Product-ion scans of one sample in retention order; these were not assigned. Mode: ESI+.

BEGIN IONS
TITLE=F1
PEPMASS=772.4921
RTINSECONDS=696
226.9539 100
227.9594 23
362.9251 42
430.9190 29
498.8997 67
566.8934 35
634.8830 80
641.4483 24
664.4600 21
702.8698 44
758.0024 19
758.5035 37
758.7651 21
758.9998 26
769.0152 32
769.2581 34
769.4990 37
769.6738 21
769.7748 66
770.0143 19
770.4663 34
772.4920 97
END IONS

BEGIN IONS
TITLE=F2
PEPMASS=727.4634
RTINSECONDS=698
129.9919 7
201.1281 7
207.9563 7
226.9472 7
304.0974 8
337.1396 8
420.8081 7
449.2814 11
489.3177 9
557.4283 7
646.5126 7
655.5313 11
656.5627 7
685.4311 16
686.4425 10
695.9273 7
696.7045 7
723.6214 7
725.4234 7
725.6612 7
725.7228 7
727.4577 100
END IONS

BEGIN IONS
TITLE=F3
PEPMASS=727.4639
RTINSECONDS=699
234.1777 7
252.8745 9
321.2060 10
466.8430 8
499.3270 8
592.8157 7
656.6735 7
657.3571 13
672.9352 8
685.4343 62
686.4451 34
687.4436 7
691.9535 8
692.4876 8
696.4648 7
706.4679 7
706.9864 7
723.1706 7
725.4202 7
725.4824 8
725.8170 8
727.4600 100
END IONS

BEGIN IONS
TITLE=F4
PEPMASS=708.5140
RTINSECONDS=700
200.9564 9
215.1413 9
226.9507 8
265.9586 9
327.0795 12
383.1425 11
401.9441 8
439.2039 16
440.2058 13
495.2644 100
496.2695 33
497.2700 10
551.3297 49
552.3334 28
607.3809 22
608.3956 12
663.4528 73
664.4601 25
705.8086 10
706.5027 11
706.9666 9
708.5114 87
END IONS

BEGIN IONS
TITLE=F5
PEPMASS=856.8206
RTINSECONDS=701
226.9523 82
243.9417 50
281.0990 63
330.2112 57
337.2428 64
430.9222 75
442.2985 100
443.3456 55
447.9503 54
461.2917 54
529.8215 67
568.8829 52
582.3625 50
610.9557 60
787.8568 50
808.5375 58
827.1089 63
831.3156 51
841.3303 51
852.3403 68
852.6017 52
854.6891 89
END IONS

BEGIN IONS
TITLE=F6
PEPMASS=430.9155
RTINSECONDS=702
133.0861 6
158.9639 29
163.1160 6
226.9515 100
227.9524 19
228.9568 5
245.0556 5
252.8906 6
253.8759 5
267.0668 6
294.9443 9
295.9486 6
313.3048 7
362.9315 8
363.1793 5
375.1942 6
415.2509 6
428.2391 10
428.7169 7
429.2545 13
429.3199 44
429.4137 7
END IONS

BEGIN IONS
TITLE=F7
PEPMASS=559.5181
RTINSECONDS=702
184.8837 6
216.9197 8
226.9495 7
281.2924 6
289.0661 7
292.2454 8
338.3325 7
352.9061 11
353.2277 8
354.8230 7
362.9290 7
390.2145 9
423.1022 8
438.2807 10
455.3051 7
515.3113 11
516.2302 7
516.3477 7
556.8608 6
557.1802 7
557.3282 16
559.5200 100
END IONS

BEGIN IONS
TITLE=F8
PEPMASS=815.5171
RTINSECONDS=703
150.1264 71
151.1280 15
158.9627 15
226.9571 12
228.1594 12
269.9694 11
320.8747 12
371.7711 10
406.9617 10
410.7571 10
482.3172 11
485.2998 13
524.3471 12
533.8230 12
664.4255 11
679.4724 13
782.8420 14
794.5292 17
794.7480 13
795.0286 10
812.8605 10
815.5126 100
END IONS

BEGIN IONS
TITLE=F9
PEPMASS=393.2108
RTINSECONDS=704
90.9817 5
120.9862 4
149.0224 5
158.9626 9
167.0333 4
209.1032 4
220.0231 7
226.9505 11
255.0599 5
305.1641 4
324.2130 6
346.3673 4
391.1899 4
393.2079 100
END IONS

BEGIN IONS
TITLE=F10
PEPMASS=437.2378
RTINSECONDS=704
184.8821 7
197.9710 7
199.1882 7
300.9579 8
301.1755 7
372.1892 7
396.2090 7
417.3615 7
434.2398 8
434.2853 5
435.2076 9
437.2349 100
END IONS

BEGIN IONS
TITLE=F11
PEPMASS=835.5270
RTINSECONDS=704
158.9659 10
173.0776 100
174.0812 12
177.1334 8
226.9520 26
242.1573 5
362.9350 6
389.2713 5
427.8805 6
430.9101 10
566.8871 10
590.8889 5
634.8783 5
702.8591 9
754.7432 5
770.8355 6
771.4901 6
794.7699 5
820.0709 5
820.7778 5
832.0662 9
833.4866 5
END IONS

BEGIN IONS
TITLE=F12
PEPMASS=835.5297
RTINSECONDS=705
123.0593 4
145.0878 4
158.9612 4
173.0779 100
173.1160 4
174.0811 6
226.8682 5
226.9507 23
294.9335 4
362.9262 5
430.9094 13
465.9832 4
498.8929 5
685.4297 4
702.8718 8
703.8673 5
770.8500 6
771.4811 5
831.4525 5
831.7128 4
832.5535 4
833.0762 4
END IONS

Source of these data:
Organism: Cyanobacteria
MS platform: maXis
Preparation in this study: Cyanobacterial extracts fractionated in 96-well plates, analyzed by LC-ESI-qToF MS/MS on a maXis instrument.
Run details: method: LC-ESI-qToF MS/MS, maXis
Project: Cyanobacteria
Repository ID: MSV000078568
